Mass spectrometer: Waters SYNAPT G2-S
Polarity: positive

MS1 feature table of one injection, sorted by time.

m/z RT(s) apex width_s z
635.404 158 3.2e2 64 -
417.161 158 2.8e2 11 -
503.099 159 5.4e2 37 -
415.148 159 2.9e2 17 -
351.108 159 2.9e2 28 -
403.100 160 4.1e2 10 -
415.143 160 3.8e2 7 -
403.407 160 3.5e2 13 -
391.206 161 3.3e2 9 -
547.351 161 3.2e2 25 -
639.271 162 4.7e2 11 -
440.170 162 4.4e2 33 -
368.422 162 3.9e2 7 -
253.223 162 3.5e2 14 -
361.067 163 3.4e2 14 -
401.261 163 3.0e2 12 -
266.113 164 3.7e2 20 -
342.014 164 3.4e2 44 -
422.187 164 2.8e2 21 -
365.152 165 3.7e2 37 -
526.424 165 3.6e2 16 -
468.384 166 2.8e2 6 -
721.495 168 3.3e2 36 -
261.073 168 3.3e2 30 -
304.061 168 2.9e2 12 -
429.233 168 2.8e2 18 -
710.199 168 2.7e2 11 -
376.095 169 3.4e2 17 -
570.448 169 2.9e2 57 -
615.393 170 5.1e2 12 -
280.092 170 3.5e2 14 -
531.525 170 2.9e2 48 -
473.450 170 2.8e2 7 -
429.084 171 5.5e2 20 -
408.357 171 5.0e2 21 -
332.356 171 4.2e2 13 -
360.330 172 2.9e2 22 -
621.386 173 3.1e2 32 -
354.279 173 2.8e2 24 -
658.499 173 2.8e2 30 -
360.385 173 2.8e2 10 -
751.222 174 3.7e2 15 -
409.177 175 3.7e2 21 -
391.204 175 3.1e2 10 -
708.119 176 3.1e2 21 -
781.127 177 5.3e2 4 -
361.066 177 4.0e2 13 -
414.162 177 3.9e2 12 -
147.009 177 2.9e2 50 -
351.150 177 2.8e2 10 -
280.114 178 2.8e2 15 -
571.591 180 4.1e2 10 -
663.442 180 3.0e2 26 -
783.137 181 4.2e2 14 -
329.100 181 3.3e2 16 -
792.657 181 3.3e2 9 -
152.069 181 3.1e2 22 -
357.063 181 2.7e2 29 -
679.430 181 2.7e2 26 -
538.158 182 4.5e2 15 -
430.435 182 3.9e2 18 -
268.260 182 3.6e2 34 -
286.307 182 3.0e2 58 -
253.224 185 3.2e2 44 -
282.047 185 2.8e2 25 -
503.326 185 2.7e2 32 -
472.445 186 4.5e2 11 -
615.392 186 3.7e2 18 -
577.363 186 3.6e2 22 -
445.287 186 3.3e2 14 -
526.421 186 3.0e2 48 -
706.124 188 5.7e2 24 -
429.236 188 3.6e2 5 -
277.113 188 3.0e2 7 -
157.972 188 2.9e2 16 -
782.139 189 4.6e2 84 -
310.198 189 3.5e2 45 -
635.406 189 3.0e2 19 -
837.208 189 2.8e2 27 -
303.062 190 3.9e2 23 -
394.438 190 3.6e2 7 -
277.101 190 3.4e2 10 -
247.164 190 2.9e2 14 -
533.341 190 2.8e2 12 -
474.463 191 4.6e2 6 -
605.392 192 3.2e2 5 -
618.336 193 3.4e2 13 -
763.209 194 5.3e2 9 -
209.151 194 4.0e2 19 -
663.446 194 3.9e2 23 -
533.335 194 3.8e2 20 -
404.203 194 3.3e2 24 -
538.151 194 3.3e2 13 -
659.471 194 3.1e2 10 -
185.079 197 5.4e2 35 -
681.567 197 3.0e2 44 -
422.466 198 5.2e2 33 -
530.527 198 5.1e2 9 -
374.372 198 3.8e2 5 -
751.225 198 3.7e2 9 -
